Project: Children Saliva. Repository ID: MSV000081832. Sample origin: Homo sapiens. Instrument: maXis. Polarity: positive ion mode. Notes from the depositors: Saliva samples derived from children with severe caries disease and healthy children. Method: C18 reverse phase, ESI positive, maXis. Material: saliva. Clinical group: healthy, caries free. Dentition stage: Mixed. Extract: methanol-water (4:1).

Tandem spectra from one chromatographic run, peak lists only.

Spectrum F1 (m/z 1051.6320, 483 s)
mass = 1051.6213, 892.7144, 848.6198, 810.6669, 595.4662, 553.3846, 552.4107, 548.5258, 546.4258, 545.5026, 540.4364, 540.3250, 539.3026, 538.3115, 537.3087, 536.3151, 535.3884, 535.3439, 535.2995, 521.3798, 509.3152, 454.3344, 381.3410, 315.2857, 309.0867, 275.1671, 228.1175, 218.1264
I(rel) = 21, 5, 4, 5, 4, 6, 6, 5, 4, 4, 4, 7, 16, 35, 100, 8, 4, 10, 20, 5, 5, 5, 4, 4, 4, 7, 6, 4

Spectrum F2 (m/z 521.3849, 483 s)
mass = 521.3813, 519.4758, 519.3851, 519.3006, 518.3514, 504.5192, 477.3097, 456.3422, 455.3564, 446.4324, 446.3885, 440.0912, 420.4253, 377.2602, 330.2020, 312.1750, 282.1118, 281.1178, 279.1817, 274.2672, 265.1459, 240.1430, 218.9177, 218.1215, 217.1624, 201.1473, 181.0756, 137.1267
I(rel) = 100, 3, 2, 2, 2, 3, 3, 2, 2, 2, 2, 2, 2, 3, 2, 7, 2, 9, 2, 2, 2, 2, 2, 2, 2, 3, 2, 2

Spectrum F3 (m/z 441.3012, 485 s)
mass = 441.3029, 439.3246, 439.2904, 438.3080, 427.3580, 423.3188, 417.3322, 415.3307, 403.3493, 402.3075, 401.3236, 399.2948, 398.3811, 397.3195, 396.3306, 389.3583, 388.4136, 348.3406, 337.2968, 329.1810, 314.8920, 314.2249, 312.1641, 272.1565, 271.1588, 266.1759, 164.1148, 128.0696
I(rel) = 100, 5, 6, 7, 2, 2, 4, 3, 3, 2, 3, 3, 3, 4, 2, 3, 3, 3, 3, 11, 3, 3, 2, 3, 8, 3, 4, 3

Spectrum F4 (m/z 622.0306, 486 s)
mass = 622.0281, 620.3444, 619.5420, 619.4655, 618.4489, 577.4547, 540.0045, 507.2305, 494.0118, 478.9866, 477.9766, 413.9636, 391.9910, 331.9495, 329.9596, 311.9388, 310.0039, 309.9491, 292.9242, 248.9080, 244.9214, 211.0319, 210.1310, 193.0937, 183.1737, 177.0902, 167.9991, 89.0588
I(rel) = 100, 3, 14, 8, 4, 3, 7, 3, 3, 3, 4, 3, 3, 5, 4, 4, 3, 3, 4, 4, 3, 3, 4, 3, 4, 3, 4, 3

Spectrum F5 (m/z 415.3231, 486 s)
mass = 415.3226, 413.3330, 413.2765, 413.1031, 397.3519, 375.2946, 373.3036, 344.3321, 338.3604, 299.2690, 289.1868, 277.2401, 243.1007, 229.1215, 218.1239, 217.1937, 217.1308, 185.1885, 179.1443, 159.0115, 157.1035, 145.0308, 143.0680, 125.1372, 123.0101, 120.9957, 105.0011, 99.0246
I(rel) = 100, 46, 23, 13, 12, 14, 22, 13, 13, 14, 21, 11, 15, 25, 12, 13, 18, 13, 18, 17, 15, 21, 12, 14, 21, 62, 15, 38

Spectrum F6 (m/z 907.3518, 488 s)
mass = 907.3461, 887.3773, 886.3682, 867.9775, 865.0580, 796.5240, 745.3514, 638.3850, 603.3704, 583.3668, 555.4768, 517.3274, 512.3471, 485.1903, 471.3304, 442.3088, 438.2851, 437.1216, 433.2809, 417.3493, 397.2095, 392.3918, 390.1725, 388.3237, 282.0054, 208.1028, 204.1057, 194.9926
I(rel) = 100, 6, 4, 4, 4, 4, 4, 6, 6, 4, 4, 5, 4, 4, 6, 4, 5, 4, 4, 6, 4, 5, 4, 4, 5, 4, 4, 4

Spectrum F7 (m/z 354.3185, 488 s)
mass = 354.3173, 335.3329, 332.3037, 331.3002, 329.2842, 313.2901, 292.2641, 289.1086, 263.2120, 195.1915, 193.1523, 188.1567, 179.1786, 168.1528, 157.1025, 126.1397, 124.1194, 117.0747, 117.0424, 115.0738, 115.0555, 111.1156, 111.0636, 100.0668, 99.0609, 89.0429, 86.0576, 85.0958
I(rel) = 100, 9, 27, 76, 8, 12, 9, 8, 9, 12, 7, 10, 20, 9, 7, 8, 9, 16, 8, 11, 7, 18, 9, 9, 25, 8, 8, 9

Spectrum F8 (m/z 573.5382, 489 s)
mass = 573.5356, 571.5307, 571.4694, 571.3881, 570.4920, 570.4141, 570.3753, 507.2959, 502.4603, 501.4470, 500.4417, 499.4445, 498.4500, 440.8017, 330.1763, 299.2736, 295.1509, 291.0789, 273.2535, 252.2022, 211.0502, 207.1388, 195.0961, 185.1146, 182.1192, 123.1395, 123.1163, 104.9980
I(rel) = 100, 22, 11, 13, 4, 6, 7, 5, 5, 5, 22, 9, 5, 4, 6, 4, 6, 6, 5, 6, 5, 5, 5, 6, 4, 6, 12, 9

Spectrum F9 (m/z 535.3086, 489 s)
mass = 535.3087, 533.5056, 533.4454, 533.3979, 533.3696, 533.3056, 532.3400, 518.5459, 473.3175, 472.3456, 472.0898, 471.3496, 461.3518, 419.3176, 418.2516, 405.3001, 404.1981, 371.0969, 364.1597, 329.2372, 309.1914, 295.1654, 287.1437, 263.0320, 217.1226, 215.1041, 210.1180, 109.1031
I(rel) = 100, 28, 37, 51, 66, 47, 35, 24, 58, 43, 27, 92, 31, 38, 32, 30, 26, 24, 27, 27, 28, 36, 34, 24, 28, 29, 23, 34

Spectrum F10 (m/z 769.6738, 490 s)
mass = 769.6740, 497.3799, 466.3286, 449.2828, 436.2717, 435.2788, 429.3445, 410.7005, 395.3070, 366.9650, 281.1044, 263.0795, 255.0698, 251.0888, 228.9976, 214.9872, 214.0058, 213.0103, 212.9687, 210.9893, 199.0046, 197.0141, 195.9825, 194.9976, 181.9822, 180.9790, 179.0002, 164.9870
I(rel) = 100, 3, 3, 4, 3, 9, 2, 3, 3, 2, 6, 2, 3, 3, 7, 4, 3, 6, 6, 3, 3, 3, 2, 11, 4, 10, 21, 5

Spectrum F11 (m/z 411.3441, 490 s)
mass = 411.3431, 409.2925, 391.3459, 379.3237, 367.3502, 364.2818, 363.2924, 354.3159, 332.3052, 327.0884, 313.9359, 301.1444, 251.1815, 185.0763, 161.1261, 139.1467, 139.1117
I(rel) = 100, 2, 3, 1, 2, 1, 1, 1, 2, 1, 1, 2, 2, 2, 1, 1, 3

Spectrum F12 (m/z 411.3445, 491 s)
mass = 411.3438, 409.3320, 409.2526, 395.4162, 393.3976, 393.3111, 392.3853, 364.3597, 363.2865, 301.1424, 279.1989, 273.1327, 227.1087, 201.1724, 193.1541, 189.0157, 186.0845, 177.1583, 175.1033, 153.0603
I(rel) = 100, 1, 1, 1, 1, 1, 1, 1, 1, 3, 1, 1, 1, 1, 1, 1, 1, 1, 1, 1
